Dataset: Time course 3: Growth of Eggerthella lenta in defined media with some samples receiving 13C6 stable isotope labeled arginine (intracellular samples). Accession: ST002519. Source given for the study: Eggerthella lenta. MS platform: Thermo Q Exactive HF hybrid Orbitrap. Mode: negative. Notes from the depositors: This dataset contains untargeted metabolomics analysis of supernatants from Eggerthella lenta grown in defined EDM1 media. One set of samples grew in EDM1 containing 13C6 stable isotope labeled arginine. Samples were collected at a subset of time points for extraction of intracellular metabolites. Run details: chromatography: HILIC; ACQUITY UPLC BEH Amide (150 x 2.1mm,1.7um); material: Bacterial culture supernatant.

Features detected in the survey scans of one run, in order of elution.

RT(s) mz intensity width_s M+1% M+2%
62 61.9883 4.9e6 4 - -
62 130.0874 1.1e6 2 5 -
62 207.9188 7.6e5 1 - -
62 215.8687 6.9e5 1 - -
62 116.0718 5.2e5 2 - -
62 217.8657 4.1e5 1 - -
62 242.8878 2.8e5 1 - -
62 189.9318 2.7e5 3 11 59
62 163.9289 2.6e5 1 - -
63 190.9286 6.2e6 4 3 -
63 231.9318 5.2e6 6 - -
63 146.9387 4.3e6 4 2 2
63 187.9420 1.0e6 6 - -
63 248.9221 7.0e5 10 - -
63 102.9489 6.8e5 4 - -
63 241.8992 6.8e5 4 - -
63 232.9314 5.0e5 6 18 -
63 225.8975 4.2e5 3 - -
63 362.8758 3.8e5 4 24 8
63 188.9333 3.7e5 4 - -
63 336.8591 3.7e5 3 - -
63 229.9374 2.7e5 4 - -
63 144.9433 2.5e5 4 - -
63 224.9090 2.5e5 3 - -
63 228.9698 2.7e5 5 - -
65 212.0753 5.5e6 22 10 4
65 144.0456 5.4e5 3 12 -
65 165.9791 5.1e5 2 - -
65 237.1498 2.9e5 2 - -
65 121.0295 3.9e6 3 8 -
65 209.1185 5.5e5 2 13 -
65 223.1341 2.8e5 2 - -
66 195.1028 6.6e5 2 - -
67 242.1765 9.5e5 2 16 -
67 128.0356 5.6e5 5 7 -
67 153.0558 4.4e5 2 - -
67 155.8743 3.0e5 3 - -
68 112.9857 8.1e6 3 2 -
68 235.9263 1.7e6 4 4 2
68 68.9958 1.2e6 3 - -
68 116.0354 7.0e5 11 5 -
68 299.9194 5.1e5 3 13 -
68 117.0194 1.0e6 6 - -
68 128.0354 8.4e5 6 5 -
69 255.8224 8.8e5 4 - -
69 257.8195 8.3e5 4 - -
69 116.0354 6.4e5 3 6 -
69 197.8081 3.4e5 4 - -
69 130.9442 3.1e5 5 - -
69 259.8164 2.8e5 4 - -
69 195.8110 2.6e5 4 - -
70 243.8994 9.1e5 7 - -
70 245.8950 3.5e5 7 4 13
73 241.8992 1.9e6 7 2 -
73 195.1027 2.5e5 3 13 -
74 61.9883 6.4e6 4 - -
74 214.8802 3.0e6 7 2 31
74 91.0038 2.7e6 6 - -
74 187.8612 1.8e6 9 - -
74 189.8582 1.2e6 9 3 15
74 181.0871 7.6e5 3 11 -
74 207.9188 5.9e5 6 - -
74 117.0194 5.5e5 10 - -
74 168.8871 3.1e5 7 - -
74 280.9756 2.7e5 2 - -
74 135.0452 2.5e5 4 - -
75 167.0715 9.8e5 3 9 -
75 264.9477 4.0e5 2 - -
76 153.0558 2.4e6 2 - -
76 119.0172 8.1e5 3 4 4
76 82.9542 6.8e5 5 - -
76 160.8421 5.6e5 4 - -
76 162.8392 5.1e5 4 - -
76 116.0718 2.6e5 8 7 -
77 132.8679 7.5e5 34 - -
77 243.1603 6.9e5 2 - -
77 105.9895 6.3e5 35 - -
77 134.8652 5.8e5 37 - -
77 130.0874 5.3e5 10 8 -
77 146.9660 4.9e5 30 - -
77 174.0561 4.7e5 3 - -
77 334.8980 3.5e5 2 - -
77 84.9513 2.5e5 6 - -
78 61.9883 3.3e6 12 - -
78 100.9337 5.4e5 5 - -
79 115.9208 8.1e5 10 - -
81 242.1764 1.2e6 3 13 -
82 173.9263 2.6e5 10 - -
82 61.9883 1.6e6 2 - -
82 228.1607 4.2e5 2 - -
85 125.0245 9.1e5 3 - -
85 91.0038 2.9e6 10 - -
85 117.0194 6.3e5 7 - -
85 128.0354 6.1e5 21 - -
87 187.0977 6.0e5 4 9 -
88 91.0038 2.8e6 14 - -
88 115.9208 7.8e5 11 - -
88 144.9235 5.7e5 24 - -
88 100.9337 5.4e5 9 - -
88 116.0354 4.7e5 9 - -
